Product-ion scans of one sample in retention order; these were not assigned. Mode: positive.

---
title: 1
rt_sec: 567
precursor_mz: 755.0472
mz: [117.0922, 447.2953, 505.3387, 175.1343, 563.3805, 389.2534, 621.4222, 186.1248, 157.1047, 679.4607, 233.1761, 331.2099, 157.1217, 737.5078]
I: [10000, 9834, 8833, 8613, 8066, 7686, 7129, 6992, 5815, 4817, 4104, 4087, 3872, 3867]

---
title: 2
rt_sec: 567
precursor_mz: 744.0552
mz: [117.0923, 447.2944, 389.2549, 505.3373, 175.1333, 621.4222, 563.3804, 115.0768, 679.4661, 737.5079, 233.1763, 157.1224, 313.2011, 331.2124]
I: [10000, 8750, 8052, 7183, 7036, 5645, 5430, 5127, 4443, 4324, 3657, 3079, 2766, 2725]

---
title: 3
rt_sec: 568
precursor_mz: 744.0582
mz: [117.0920, 175.1341, 447.2949, 115.0765, 505.3371, 389.2539, 563.3807, 679.4639, 621.4197, 233.1765, 157.1225, 742.5012, 737.5081, 331.2131]
I: [10000, 7783, 7612, 7349, 6777, 6484, 5928, 5591, 3970, 3904, 3604, 3359, 3115, 2910]

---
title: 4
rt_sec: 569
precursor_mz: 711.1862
mz: [365.1384, 366.1421, 115.0764, 117.0920, 108.0871, 175.1338, 137.1093, 87.0476, 233.1761, 447.2958, 101.0608, 157.1217, 337.1080, 367.1405]
I: [10000, 8618, 3005, 2969, 2898, 2754, 2430, 1919, 1807, 1801, 1753, 1677, 1538, 1295]

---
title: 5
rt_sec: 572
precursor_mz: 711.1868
mz: [365.1380, 366.1417, 117.0919, 175.1357, 157.1226, 108.0867, 337.1077, 115.0747, 367.1462, 101.0622, 233.1756, 447.3002, 195.1507, 137.1060]
I: [10000, 7021, 3457, 2825, 2212, 2104, 1947, 1663, 1619, 1432, 1320, 1305, 1285, 1266]

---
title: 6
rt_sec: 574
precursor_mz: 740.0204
mz: [87.0466, 175.1353, 737.5142, 505.3384, 337.1043, 621.4228, 719.4927, 157.1210, 447.2939, 389.2529, 679.4671, 99.0832, 261.1680, 233.1777]
I: [10000, 5371, 5210, 5010, 4695, 4695, 4426, 4333, 4175, 3706, 3611, 3438, 3186, 3140]

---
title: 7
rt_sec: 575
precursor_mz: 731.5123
mz: [184.0752, 87.0458, 417.2491, 117.0917, 157.1236, 115.0758, 475.2878, 175.1320, 389.2557, 728.5093, 81.0339, 203.1276, 233.1760, 200.1231]
I: [10000, 5039, 2252, 1946, 1613, 1372, 1276, 1242, 1191, 1074, 981, 943, 897, 892]

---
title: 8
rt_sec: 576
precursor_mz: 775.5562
mz: [117.0921, 175.1342, 389.2535, 447.2946, 505.3391, 563.3790, 621.4235, 737.5045, 186.1253, 679.4670, 233.1752, 115.0764, 157.1049, 157.1229]
I: [10000, 9277, 8706, 8550, 8101, 6582, 6099, 4380, 4272, 4241, 4150, 3997, 3391, 3049]

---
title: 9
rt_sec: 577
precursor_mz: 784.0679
mz: [117.0922, 389.2538, 447.2962, 505.3383, 563.3794, 175.1338, 621.4205, 233.1757, 679.4672, 186.1261, 157.1054, 737.5060, 331.2126, 115.0763]
I: [10000, 9907, 9639, 9097, 8179, 7881, 7642, 6470, 6270, 6016, 5835, 5728, 4021, 3391]

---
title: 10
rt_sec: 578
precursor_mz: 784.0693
mz: [447.2948, 505.3376, 117.0923, 563.3792, 175.1343, 679.4672, 621.4221, 389.2534, 186.1257, 157.1045, 233.1762, 737.5074, 157.1235, 115.0762]
I: [10000, 9497, 8008, 7217, 7183, 7109, 6987, 6919, 5928, 5405, 5195, 4792, 4722, 2944]

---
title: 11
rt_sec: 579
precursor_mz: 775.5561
mz: [117.0919, 175.1343, 505.3367, 447.2953, 389.2541, 563.3785, 621.4209, 115.0763, 233.1755, 679.4650, 157.1054, 737.5099, 157.1219, 313.1992]
I: [10000, 8184, 8091, 7739, 7144, 6602, 5552, 5425, 5005, 4719, 4377, 4260, 3757, 3267]

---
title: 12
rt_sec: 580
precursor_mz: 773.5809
mz: [771.5227, 117.0920, 447.2972, 772.0240, 389.2538, 505.3399, 175.1344, 621.4237, 563.3801, 115.0764, 157.1053, 679.4668, 233.1761, 186.1251]
I: [10000, 9946, 8413, 7905, 7168, 6753, 6528, 6064, 5942, 5645, 4802, 4773, 4060, 3950]

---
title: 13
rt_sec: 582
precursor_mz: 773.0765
mz: [771.5240, 117.0914, 563.3788, 447.2972, 115.0763, 505.3384, 389.2533, 175.1338, 621.4238, 737.5065, 157.1227, 233.1752, 679.4673, 445.2807]
I: [10000, 1744, 1666, 1641, 1504, 1432, 1331, 1262, 1024, 929, 884, 797, 763, 613]

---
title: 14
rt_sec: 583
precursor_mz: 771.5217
mz: [771.5225, 117.0927, 115.0762, 447.2928, 563.3801, 175.1335, 621.4272, 505.3377, 87.0463, 389.2516, 157.1241, 679.4624, 233.1761, 200.1237]
I: [10000, 816, 751, 726, 623, 598, 597, 560, 539, 506, 409, 377, 353, 349]

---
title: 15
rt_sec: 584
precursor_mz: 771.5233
mz: [771.5231, 87.0457, 117.0921, 621.4172, 447.2952, 505.3380, 563.3796, 115.0757, 200.1221, 389.2512, 157.1214, 737.5045, 679.4605, 175.1319]
I: [10000, 685, 567, 510, 492, 403, 342, 326, 310, 299, 250, 242, 239, 238]

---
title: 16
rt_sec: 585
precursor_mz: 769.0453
mz: [87.0454, 117.0921, 115.0765, 157.1243, 505.3406, 200.1233, 417.2506, 738.5085, 748.5358, 337.1043, 749.0173, 175.1321, 621.4246, 563.3854]
I: [10000, 7065, 5259, 3911, 3894, 3574, 3494, 3220, 2837, 2820, 2773, 2644, 2517, 2404]

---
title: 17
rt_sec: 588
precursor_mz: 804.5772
mz: [117.0919, 175.1338, 505.3368, 447.2959, 389.2523, 621.4213, 563.3798, 737.5057, 679.4607, 233.1756, 157.1225, 115.0757, 157.1050, 795.5491]
I: [10000, 7783, 7710, 7031, 6240, 5752, 5078, 4819, 4673, 4041, 4009, 3479, 3425, 3350]

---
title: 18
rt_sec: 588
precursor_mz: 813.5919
mz: [563.3781, 505.3372, 389.2535, 175.1342, 447.2939, 679.4694, 621.4213, 117.0920, 737.5070, 186.1257, 795.5500, 233.1766, 99.0821, 157.1049]
I: [10000, 9780, 9399, 9238, 9004, 8203, 8179, 7603, 6289, 4712, 4583, 4331, 4316, 4299]

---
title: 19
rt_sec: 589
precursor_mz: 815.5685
mz: [815.5674, 447.2968, 505.3384, 563.3796, 621.4200, 679.4675, 117.0921, 389.2535, 186.1242, 737.5048, 175.1331, 157.1049, 233.1752, 506.3440]
I: [10000, 421, 400, 392, 382, 341, 333, 316, 303, 250, 223, 200, 189, 152]

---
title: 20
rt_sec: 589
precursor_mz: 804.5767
mz: [117.0920, 175.1333, 389.2532, 505.3369, 563.3786, 447.2944, 621.4204, 679.4639, 233.1766, 157.1231, 115.0762, 331.2114, 186.1254, 737.5063]
I: [10000, 8950, 8486, 8140, 7529, 7446, 7295, 6094, 5400, 5176, 5151, 4517, 4402, 4351]

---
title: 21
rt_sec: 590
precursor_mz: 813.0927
mz: [563.3780, 505.3377, 117.0920, 447.2945, 679.4649, 389.2528, 621.4227, 175.1337, 233.1762, 186.1254, 157.1232, 737.5051, 157.1036, 115.0762]
I: [10000, 9868, 9653, 8838, 6904, 6899, 6445, 6055, 5962, 5591, 5581, 4736, 4424, 3613]

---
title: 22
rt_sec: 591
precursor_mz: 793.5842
mz: [117.0926, 108.0871, 175.1341, 157.1232, 233.1759, 137.1080, 115.0763, 87.0454, 99.0822, 166.1299, 291.2173, 367.2709, 159.1378, 309.2258]
I: [10000, 7344, 7134, 5229, 4260, 4080, 3708, 3115, 2375, 1147, 1071, 1058, 882, 839]

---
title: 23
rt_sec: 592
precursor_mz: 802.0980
mz: [800.5425, 117.0923, 447.2953, 389.2533, 563.3806, 505.3361, 175.1336, 621.4227, 737.5087, 679.4659, 115.0763, 157.1225, 157.1045, 99.0814]
I: [10000, 8965, 7563, 7241, 7012, 6763, 6060, 5840, 4907, 4741, 4590, 3425, 3323, 3118]

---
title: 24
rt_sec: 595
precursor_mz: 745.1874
mz: [745.1859, 467.3147, 117.0913, 409.2726, 737.5089, 496.3350, 525.3553, 447.2964, 621.4238, 438.2900, 337.1035, 679.4606, 389.2527, 438.7944]
I: [10000, 951, 850, 709, 572, 540, 538, 531, 531, 480, 471, 457, 444, 431]

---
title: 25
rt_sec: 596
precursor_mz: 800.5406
mz: [800.5441, 117.0917, 745.1872, 447.2956, 115.0762, 157.1237, 175.1325, 621.4194, 563.3777, 87.0455, 679.4642, 389.2506, 737.5057, 745.5241]
I: [10000, 1028, 905, 744, 714, 686, 667, 659, 633, 621, 592, 546, 542, 522]

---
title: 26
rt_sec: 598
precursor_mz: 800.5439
mz: [800.5437, 745.1837, 744.8535, 745.5258, 117.0923, 746.1851, 679.4528, 447.2988, 157.1227, 563.3751, 621.4287, 389.2495, 87.0462, 108.0858]
I: [10000, 1174, 1037, 980, 890, 652, 614, 591, 526, 506, 493, 467, 451, 446]

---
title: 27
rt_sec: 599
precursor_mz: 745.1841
mz: [745.1847, 409.2682, 438.2921, 467.3141, 496.3306, 389.2505, 737.5098, 505.3402, 525.3532, 496.8351, 447.2936, 554.3763, 175.1329, 117.0900]
I: [10000, 981, 864, 811, 614, 579, 569, 500, 499, 495, 492, 476, 475, 418]

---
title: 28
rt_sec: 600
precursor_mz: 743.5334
mz: [438.2928, 409.2741, 737.5107, 467.3096, 175.1332, 554.3718, 389.2485, 117.0922, 679.4659, 621.4191, 157.1224, 337.1052, 563.3768, 409.7715]
I: [10000, 9536, 7358, 7070, 6431, 5967, 5771, 5659, 5596, 5264, 5220, 5176, 5176, 4978]

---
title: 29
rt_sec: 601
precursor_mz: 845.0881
mz: [845.0900, 843.5806, 563.3798, 621.4236, 447.2947, 117.0918, 505.3378, 389.2538, 679.4582, 157.1248, 737.5084, 186.1248, 795.5535, 233.1765]
I: [10000, 1282, 512, 468, 462, 458, 441, 430, 365, 356, 297, 287, 281, 278]

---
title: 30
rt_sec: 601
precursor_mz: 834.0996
mz: [117.0918, 175.1332, 447.2945, 505.3388, 563.3777, 389.2522, 621.4225, 679.4621, 157.1230, 233.1751, 737.5032, 115.0760, 186.1237, 795.5498]
I: [10000, 9307, 7939, 6704, 6382, 5894, 5024, 5024, 4678, 4397, 3796, 3555, 3091, 3020]

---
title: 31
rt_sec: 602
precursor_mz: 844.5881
mz: [844.5891, 447.2974, 563.3791, 389.2533, 505.3370, 117.0928, 175.1333, 679.4660, 621.4200, 737.5061, 186.1247, 157.1236, 157.1049, 622.4258]
I: [10000, 476, 461, 432, 418, 367, 348, 341, 327, 326, 271, 239, 232, 206]

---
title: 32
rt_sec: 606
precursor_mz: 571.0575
mz: [571.0574, 365.1436, 174.0730, 563.3781, 249.0617, 232.1139, 505.3306, 337.1065, 203.0944, 307.1086, 209.0302, 247.0504, 251.0601, 261.1147]
I: [10000, 974, 937, 907, 870, 829, 781, 769, 736, 681, 651, 651, 651, 651]

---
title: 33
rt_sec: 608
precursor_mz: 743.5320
mz: [467.3153, 496.3306, 117.0923, 438.2902, 737.5160, 409.2697, 447.2931, 563.3765, 380.2511, 554.3787, 621.4221, 233.1745, 505.3383, 679.4588]
I: [10000, 9116, 8335, 8306, 8179, 7690, 7578, 6553, 5742, 5386, 5386, 5259, 4773, 4529]

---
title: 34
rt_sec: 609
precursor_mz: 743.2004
mz: [737.5054, 409.2695, 438.2934, 467.3088, 563.3832, 496.3336, 467.8136, 380.2492, 447.2917, 621.4205, 525.3538, 186.1247, 505.3356, 175.1334]
I: [10000, 9883, 8760, 8403, 7319, 6416, 6401, 6333, 6216, 6060, 5957, 5669, 5654, 5601]

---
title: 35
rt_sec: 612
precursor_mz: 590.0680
mz: [590.0694, 174.0727, 203.0917, 563.3791, 389.2519, 505.3408, 115.0783, 249.0640, 264.2684, 175.1331, 380.2497, 313.1973, 539.2748, 438.2878]
I: [10000, 654, 460, 423, 395, 336, 265, 246, 246, 242, 239, 237, 225, 214]

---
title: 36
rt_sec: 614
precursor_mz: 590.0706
mz: [590.0690, 174.0739, 447.2941, 249.0644, 203.0932, 307.1048, 232.1131, 563.3810, 261.1334, 505.3352, 389.2546, 247.0487, 481.2317, 175.0698]
I: [10000, 888, 640, 483, 460, 442, 427, 416, 385, 379, 359, 345, 288, 284]

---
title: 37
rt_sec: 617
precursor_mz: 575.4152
mz: [575.4163, 108.0873, 117.0921, 175.1347, 447.2935, 389.2528, 157.1242, 115.0765, 87.0457, 137.1071, 337.1082, 99.0815, 505.3433, 563.3747]
I: [10000, 4768, 4351, 3792, 3723, 3354, 3176, 2842, 2644, 2281, 2274, 2076, 1797, 1776]

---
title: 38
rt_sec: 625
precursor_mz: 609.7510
mz: [609.7499, 447.2914, 505.3361, 203.0954, 409.2680, 175.1318, 438.2870, 563.3801, 155.0791, 174.0743, 249.0634, 117.0895, 438.7994, 175.0707]
I: [10000, 589, 495, 363, 341, 331, 331, 324, 316, 307, 302, 287, 280, 276]

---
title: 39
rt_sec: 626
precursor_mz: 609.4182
mz: [609.4178, 447.2931, 389.2541, 505.3351, 563.3735, 174.0730, 203.0946, 117.0915, 438.2901, 232.1147, 467.3102, 249.0659, 409.2749, 448.2939]
I: [10000, 590, 504, 453, 443, 428, 394, 349, 346, 343, 277, 250, 244, 242]

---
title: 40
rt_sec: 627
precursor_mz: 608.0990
mz: [232.1148, 174.0711, 447.2954, 117.0919, 563.3837, 389.2538, 203.0945, 505.3358, 155.0790, 261.1368, 115.0758, 175.1343, 313.1985, 438.2918]
I: [10000, 9746, 8926, 7144, 6367, 6172, 5366, 5352, 5186, 4050, 4021, 3977, 3960, 3767]

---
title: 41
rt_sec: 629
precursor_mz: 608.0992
mz: [174.0724, 232.1141, 203.0940, 447.2963, 155.0803, 505.3353, 389.2530, 380.2473, 175.1312, 313.2010, 117.0915, 563.3763, 409.2690, 249.0620]
I: [10000, 9658, 8857, 7324, 6240, 5713, 4753, 4546, 4485, 4202, 4116, 4104, 3647, 3599]

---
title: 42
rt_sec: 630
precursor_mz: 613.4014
mz: [610.0863, 609.7541, 610.4208, 610.7581, 203.0938, 609.4202, 365.1503, 423.1926, 174.0729, 307.1076, 597.3124, 209.0314, 505.3369, 539.2739]
I: [10000, 5044, 4590, 2379, 977, 792, 776, 749, 746, 730, 681, 662, 657, 557]

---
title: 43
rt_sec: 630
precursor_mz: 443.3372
mz: [443.3360, 389.1699, 315.0965, 259.0339, 441.3241, 179.0701, 333.1078, 316.1035]
I: [10000, 1289, 587, 575, 563, 466, 381, 295]

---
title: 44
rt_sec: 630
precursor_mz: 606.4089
mz: [174.0729, 389.2534, 203.0943, 232.1143, 505.3372, 447.2938, 249.0644, 438.2858, 563.3809, 261.1357, 117.0917, 409.2719, 467.3124, 365.1492]
I: [10000, 9751, 9312, 8887, 6611, 6318, 5396, 5176, 5161, 4736, 4692, 4590, 4517, 3694]

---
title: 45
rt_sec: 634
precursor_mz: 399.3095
mz: [399.3094, 115.9641, 163.0757, 133.9715, 105.0335]
I: [10000, 1276, 427, 343, 293]

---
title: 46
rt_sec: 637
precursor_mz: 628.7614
mz: [628.7628, 174.0727, 621.4199, 447.2925, 505.3358, 232.1152, 389.2469, 467.3105, 438.2910, 331.2117, 115.0772, 117.0918, 203.0910, 409.7645]
I: [10000, 953, 746, 643, 598, 533, 518, 423, 408, 369, 365, 360, 352, 337]

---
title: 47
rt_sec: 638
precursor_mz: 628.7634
mz: [628.7635, 447.2937, 505.3362, 389.2523, 117.0918, 563.3785, 621.4211, 409.2696, 496.3352, 203.0910, 438.2868, 174.0703, 438.7937, 307.1027]
I: [10000, 711, 676, 609, 569, 565, 551, 513, 452, 419, 406, 374, 364, 362]

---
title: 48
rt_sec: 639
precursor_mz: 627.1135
mz: [624.0367, 625.0370, 447.2931, 623.0369, 542.0104, 389.2506, 563.3763, 505.3363, 232.1144, 409.2690, 438.2900, 233.1752, 174.0741, 467.3122]
I: [10000, 1610, 1110, 1045, 1022, 797, 761, 718, 626, 605, 586, 574, 534, 532]

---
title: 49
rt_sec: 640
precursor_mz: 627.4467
mz: [624.0364, 447.2914, 625.0426, 505.3380, 389.2523, 174.0719, 563.3740, 438.2876, 467.3084, 232.1153, 117.0905, 621.4153, 203.0932, 249.0626]
I: [10000, 2068, 1866, 1274, 1215, 1187, 1082, 976, 957, 945, 855, 839, 760, 758]

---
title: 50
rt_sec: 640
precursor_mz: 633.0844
mz: [629.7657, 629.4338, 630.1006, 621.4154, 174.0711, 365.1468, 203.0931, 249.0598, 505.3356, 563.3741, 629.1019, 232.1117, 423.1871, 175.0696]
I: [10000, 6714, 5107, 2291, 2157, 2067, 1890, 1627, 1499, 1370, 1270, 1232, 1203, 1093]

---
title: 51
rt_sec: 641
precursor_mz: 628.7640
mz: [628.7644, 447.2958, 389.2534, 621.4194, 563.3808, 505.3349, 409.2705, 203.0927, 117.0920, 174.0740, 380.2502, 438.2876, 249.0645, 467.3099]
I: [10000, 879, 689, 659, 586, 542, 485, 450, 440, 395, 353, 320, 309, 291]

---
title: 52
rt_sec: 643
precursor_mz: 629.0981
mz: [629.0982, 389.2525, 621.4218, 505.3373, 563.3790, 447.2957, 174.0722, 117.0915, 438.2911, 409.2663, 203.0946, 175.1323, 232.1135, 249.0624]
I: [10000, 724, 692, 614, 610, 601, 501, 455, 446, 390, 362, 361, 340, 337]

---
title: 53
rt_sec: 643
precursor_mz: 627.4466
mz: [624.0351, 447.2956, 563.3785, 389.2526, 232.1145, 505.3339, 203.0933, 380.2483, 155.0792, 621.4203, 117.0918, 438.2896, 174.0722, 467.3156]
I: [10000, 2605, 2128, 1787, 1674, 1646, 1600, 1532, 1487, 1450, 1398, 1350, 1344, 1292]

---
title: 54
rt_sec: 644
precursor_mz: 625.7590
mz: [623.0345, 622.0310, 624.0363, 540.0085, 541.0114, 477.9892, 558.0184, 393.9698, 475.9940, 455.9902, 559.0208, 413.9789, 331.9542, 478.9959]
I: [10000, 8799, 1757, 1448, 833, 627, 577, 383, 366, 361, 314, 306, 303, 298]

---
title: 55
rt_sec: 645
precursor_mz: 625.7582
mz: [623.0337, 622.0309, 624.0348, 540.0068, 541.0101, 477.9914, 393.9712, 558.0178, 475.9922, 331.9533, 455.9890, 413.9776, 478.9910, 559.0206]
I: [10000, 9385, 1835, 1494, 967, 830, 586, 538, 441, 359, 341, 334, 315, 305]

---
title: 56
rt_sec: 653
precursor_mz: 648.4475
mz: [648.4456, 337.1054, 621.4219, 389.2529, 338.1071, 505.3367, 438.2898, 447.2973, 467.3135, 563.3790, 117.0921, 380.2501, 409.2715, 203.0950]
I: [10000, 5044, 975, 892, 806, 792, 782, 735, 622, 601, 556, 555, 553, 491]

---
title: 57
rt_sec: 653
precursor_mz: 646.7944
mz: [337.1063, 447.2953, 117.0924, 389.2533, 621.4221, 563.3770, 438.2888, 380.2485, 409.2666, 505.3395, 467.3118, 175.1308, 186.1260, 174.0735]
I: [10000, 3335, 3120, 3069, 2869, 2612, 2316, 2285, 2255, 2069, 2059, 1957, 1691, 1450]

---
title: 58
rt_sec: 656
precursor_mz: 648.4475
mz: [648.4469, 337.1069, 505.3365, 447.2941, 621.4196, 389.2529, 563.3798, 409.2684, 117.0916, 438.2912, 525.3545, 380.2472, 175.1333, 564.3834]
I: [10000, 1890, 806, 695, 651, 599, 554, 460, 444, 425, 384, 344, 331, 315]

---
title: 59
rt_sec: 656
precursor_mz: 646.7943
mz: [337.1049, 447.2971, 505.3347, 117.0914, 438.2895, 621.4232, 389.2534, 563.3782, 174.0728, 380.2445, 467.3113, 409.2702, 175.1340, 232.1149]
I: [10000, 9790, 7720, 7300, 7080, 6416, 6323, 6279, 5464, 5312, 4797, 4773, 4402, 4233]

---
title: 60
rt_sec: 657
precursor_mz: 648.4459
mz: [648.4449, 337.1057, 447.2948, 563.3768, 505.3366, 389.2506, 621.4204, 409.2695, 438.2881, 467.3094, 313.2008, 496.3327, 117.0914, 380.2479]
I: [10000, 2046, 771, 705, 703, 695, 692, 643, 521, 468, 425, 378, 373, 342]

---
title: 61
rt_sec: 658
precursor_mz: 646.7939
mz: [337.1034, 447.2943, 389.2507, 505.3389, 117.0918, 621.4185, 409.2692, 563.3773, 438.2896, 467.3134, 380.2492, 496.3351, 175.1325, 174.0721]
I: [10000, 8833, 7017, 6909, 6572, 6431, 5723, 5425, 5220, 5088, 4817, 4502, 4431, 3699]

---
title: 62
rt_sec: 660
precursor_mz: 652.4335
mz: [337.1057, 648.7805, 649.1119, 649.4503, 174.0722, 338.1083, 621.4194, 648.4479, 203.0939, 261.1350, 249.0632, 505.3358, 365.1469, 649.7797]
I: [10000, 7373, 6772, 2642, 2112, 1476, 1345, 1187, 1169, 1125, 1120, 922, 914, 883]

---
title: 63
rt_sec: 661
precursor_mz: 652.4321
mz: [337.1051, 649.1129, 648.7780, 649.4506, 338.1082, 203.0933, 249.0633, 174.0719, 648.4467, 621.4211, 307.1076, 649.7772, 365.1467, 505.3380]
I: [10000, 5811, 4485, 2842, 1986, 1143, 1078, 1009, 925, 784, 749, 736, 724, 707]

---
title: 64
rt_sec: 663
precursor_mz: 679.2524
mz: [365.1364, 337.1061, 366.1411, 338.1088, 367.1448]
I: [10000, 5107, 2328, 957, 501]

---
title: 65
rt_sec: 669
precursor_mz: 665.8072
mz: [563.3760, 438.2882, 447.2932, 117.0927, 409.2682, 467.3094, 505.3337, 380.2446, 389.2511, 621.4208, 496.8347, 496.3380, 175.1328, 663.4650]
I: [10000, 9937, 9937, 9082, 8228, 8018, 7114, 6870, 6533, 6372, 5273, 5161, 4822, 4580]

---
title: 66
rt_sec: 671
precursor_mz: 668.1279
mz: [668.1285, 447.2946, 621.4197, 505.3340, 409.2686, 389.2516, 117.0915, 438.2897, 496.3312, 563.3759, 380.2480, 313.1983, 467.8117, 351.2264]
I: [10000, 1343, 1167, 1117, 1071, 956, 950, 903, 876, 784, 752, 730, 644, 641]

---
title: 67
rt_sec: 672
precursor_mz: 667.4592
mz: [667.4586, 447.2942, 505.3363, 621.4184, 438.2888, 389.2534, 563.3780, 380.2510, 467.3112, 117.0923, 409.2661, 175.1343, 496.3333, 351.2246]
I: [10000, 925, 879, 840, 777, 738, 682, 621, 583, 553, 543, 510, 462, 397]

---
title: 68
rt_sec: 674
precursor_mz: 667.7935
mz: [667.7935, 447.2970, 621.4193, 563.3779, 438.2898, 389.2501, 505.3354, 496.3311, 175.1336, 409.2686, 380.2470, 117.0916, 467.3098, 351.2275]
I: [10000, 956, 823, 794, 723, 652, 646, 583, 565, 538, 517, 486, 479, 403]

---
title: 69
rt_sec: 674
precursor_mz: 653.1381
mz: [337.1057, 338.1099, 108.0880, 117.0916, 175.1330, 166.1280, 233.1750, 505.3382, 157.1240, 137.1065, 389.2536, 621.4208, 99.0817, 447.2916]
I: [10000, 1359, 1238, 1158, 854, 811, 670, 582, 526, 506, 486, 462, 458, 443]

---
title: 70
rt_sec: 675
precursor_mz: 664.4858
mz: [505.3385, 447.2960, 389.2504, 409.2677, 438.2885, 117.0918, 621.4186, 563.3787, 175.1325, 380.2461, 467.3121, 438.7907, 496.3354, 467.8159]
I: [10000, 9937, 9683, 7090, 7065, 6973, 6616, 6523, 6309, 6221, 5337, 4407, 4268, 4050]

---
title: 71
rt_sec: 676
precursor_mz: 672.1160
mz: [668.4609, 668.7943, 668.1312, 669.1324, 307.1042, 174.0735, 203.0935, 621.4219, 563.3765, 447.2953, 365.1449, 423.1915, 505.3350, 155.0798]
I: [10000, 5796, 2313, 2249, 2035, 1982, 1940, 1929, 1870, 1742, 1656, 1614, 1533, 1437]

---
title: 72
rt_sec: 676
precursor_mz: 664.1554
mz: [447.2933, 409.2661, 389.2513, 505.3358, 621.4221, 380.2489, 117.0914, 438.2870, 496.3324, 175.1331, 409.7690, 563.3788, 467.3108, 525.3505]
I: [10000, 9077, 8501, 8105, 7358, 6865, 6626, 6396, 5635, 5596, 5464, 5352, 5298, 4880]

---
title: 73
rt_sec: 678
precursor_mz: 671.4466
mz: [668.1277, 667.7929, 668.4616, 668.7976, 667.4561, 203.0936, 669.1188, 505.3344, 249.0630, 174.0711, 597.3161, 621.4212, 261.1333, 563.3801]
I: [10000, 8120, 5649, 2218, 710, 551, 465, 452, 451, 428, 410, 385, 357, 354]

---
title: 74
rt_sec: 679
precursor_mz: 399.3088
mz: [399.3088, 352.6804, 116.9719, 115.9639, 117.9598, 353.6766, 353.1837, 264.1029, 271.1106, 147.1191, 248.0693, 397.2906, 149.9847, 354.1777]
I: [10000, 1098, 771, 637, 546, 487, 477, 459, 437, 356, 356, 337, 328, 303]

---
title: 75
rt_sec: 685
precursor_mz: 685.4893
mz: [447.2908, 679.4603, 186.1234, 621.4171, 467.3106, 438.2922, 505.3429, 563.3798, 409.2703, 680.4663, 389.2524, 554.3712, 117.0936, 331.2140]
I: [10000, 8701, 7485, 6899, 6353, 5684, 5684, 4968, 4653, 4424, 4172, 3816, 3711, 3438]

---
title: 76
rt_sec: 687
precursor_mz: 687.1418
mz: [687.1399, 679.4616, 447.2901, 409.2708, 467.3104, 389.2502, 621.4198, 505.3348, 438.2875, 563.3826, 496.3345, 117.0915, 380.2494, 554.3784]
I: [10000, 1170, 1076, 943, 927, 880, 875, 729, 717, 690, 676, 639, 620, 495]

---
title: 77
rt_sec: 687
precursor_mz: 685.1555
mz: [679.4611, 447.2924, 438.2920, 505.3369, 438.7889, 563.3734, 175.1330, 621.4171, 409.2700, 389.2559, 117.0922, 409.7717, 496.3351, 380.2462]
I: [10000, 9512, 8896, 8335, 7192, 7192, 6992, 6904, 6738, 6157, 6016, 5977, 5708, 5542]

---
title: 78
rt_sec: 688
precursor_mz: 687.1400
mz: [687.1401, 447.2947, 679.4637, 467.3060, 505.3391, 621.4163, 563.3768, 389.2522, 438.2908, 496.3311, 380.2454, 409.2655, 117.0905, 313.1999]
I: [10000, 978, 813, 798, 756, 698, 663, 654, 620, 586, 570, 524, 479, 427]

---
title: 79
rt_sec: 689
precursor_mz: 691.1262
mz: [687.4741, 687.8082, 688.1420, 687.1415, 688.4771, 365.1470, 423.1874, 232.1142, 203.0945, 261.1354, 262.1330, 563.3786, 621.4240, 117.0917]
I: [10000, 8945, 4238, 1519, 1418, 850, 761, 738, 726, 723, 699, 681, 673, 653]

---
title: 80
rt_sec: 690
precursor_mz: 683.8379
mz: [505.3367, 679.4635, 438.2918, 447.2941, 563.3790, 409.2695, 389.2498, 496.3307, 117.0915, 621.4219, 366.1396, 380.2463, 365.1360, 467.3127]
I: [10000, 9976, 9785, 9785, 8506, 8228, 7529, 7300, 7251, 7212, 6646, 6382, 6343, 6211]

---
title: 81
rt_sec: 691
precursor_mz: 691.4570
mz: [687.8104, 688.1425, 688.4748, 687.4766, 563.3753, 174.0701, 249.0626, 203.0941, 505.3310, 307.1049, 687.1432, 621.4102, 447.2928, 481.2328]
I: [10000, 5625, 3276, 2086, 1733, 1278, 1252, 1170, 1025, 1010, 989, 937, 906, 807]

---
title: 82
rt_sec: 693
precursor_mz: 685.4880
mz: [679.4580, 438.2885, 563.3771, 409.2680, 467.3107, 447.2938, 389.2537, 621.4219, 380.2473, 505.3366, 117.0915, 175.1322, 496.3292, 438.7935]
I: [10000, 9414, 9126, 8965, 8506, 8457, 7212, 7080, 6782, 6270, 6079, 5137, 4871, 4478]

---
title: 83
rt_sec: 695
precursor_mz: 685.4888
mz: [409.2712, 389.2526, 563.3770, 621.4186, 467.3072, 447.2957, 679.4601, 505.3402, 438.2888, 380.2503, 117.0914, 175.1336, 496.3344, 467.8138]
I: [10000, 9419, 9204, 8950, 8853, 8696, 8516, 8315, 8188, 8047, 8008, 6948, 5981, 5630]

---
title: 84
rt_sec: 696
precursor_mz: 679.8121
mz: [365.1363, 337.1056, 366.1394, 338.1088, 447.2949, 117.0901, 389.2497, 175.1340, 496.3334, 505.3352, 409.2704, 438.2887, 186.1257, 351.2254]
I: [10000, 5039, 2268, 1396, 1125, 978, 807, 758, 718, 715, 692, 641, 634, 623]

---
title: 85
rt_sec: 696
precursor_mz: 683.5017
mz: [447.2932, 438.2888, 409.2681, 679.4625, 365.1369, 366.1380, 505.3345, 467.3129, 380.2459, 117.0915, 563.3795, 438.7904, 389.2492, 525.3524]
I: [10000, 8325, 8179, 8091, 7944, 7305, 7109, 6982, 6597, 6191, 6191, 5894, 5693, 5034]

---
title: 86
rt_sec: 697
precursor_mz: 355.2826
mz: [355.2821, 105.0351, 353.1931, 149.0635]
I: [10000, 1339, 476, 431]

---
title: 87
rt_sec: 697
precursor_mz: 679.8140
mz: [365.1365, 337.1055, 366.1412, 117.0914, 338.1073, 467.3130, 447.2947, 438.2877, 496.3251, 409.2679, 505.3392, 380.2464, 621.4263, 175.1329]
I: [10000, 4773, 2559, 1193, 1015, 869, 858, 851, 807, 762, 718, 701, 693, 637]

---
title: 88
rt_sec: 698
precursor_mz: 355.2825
mz: [355.2843, 105.0361, 115.9631]
I: [10000, 828, 511]

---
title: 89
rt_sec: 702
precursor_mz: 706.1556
mz: [365.1371, 706.1514, 366.1397, 496.3309, 117.0927, 438.7936, 679.4547, 505.3266, 380.2477, 621.4286, 99.0815, 389.2560, 438.2904, 186.1218]
I: [10000, 5605, 1827, 596, 558, 543, 510, 498, 481, 478, 472, 463, 433, 406]

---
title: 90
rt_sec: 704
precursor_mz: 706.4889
mz: [365.1358, 706.4875, 366.1407, 447.2943, 409.2698, 438.2914, 380.2484, 679.4660, 438.7918, 563.3753, 621.4220, 496.3266, 186.1238, 496.8334]
I: [10000, 9014, 1975, 889, 832, 832, 709, 670, 668, 607, 577, 544, 531, 520]

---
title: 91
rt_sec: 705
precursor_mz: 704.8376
mz: [365.1350, 366.1398, 409.2676, 505.3316, 679.4575, 389.2503, 438.2873, 117.0919, 496.3315, 447.2935, 438.7895, 621.4147, 467.3134, 175.1335]
I: [10000, 1923, 1541, 1400, 1298, 1266, 1210, 1150, 1138, 1090, 939, 916, 875, 776]

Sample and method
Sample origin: Homo sapiens
Instrument: maXis
Preparation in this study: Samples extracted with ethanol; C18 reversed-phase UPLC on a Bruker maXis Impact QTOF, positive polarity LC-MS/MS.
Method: C18 RP-UPLC maXis Impact positive mode
Material: feces
Clinical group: healthy late preterm infant
MassIVE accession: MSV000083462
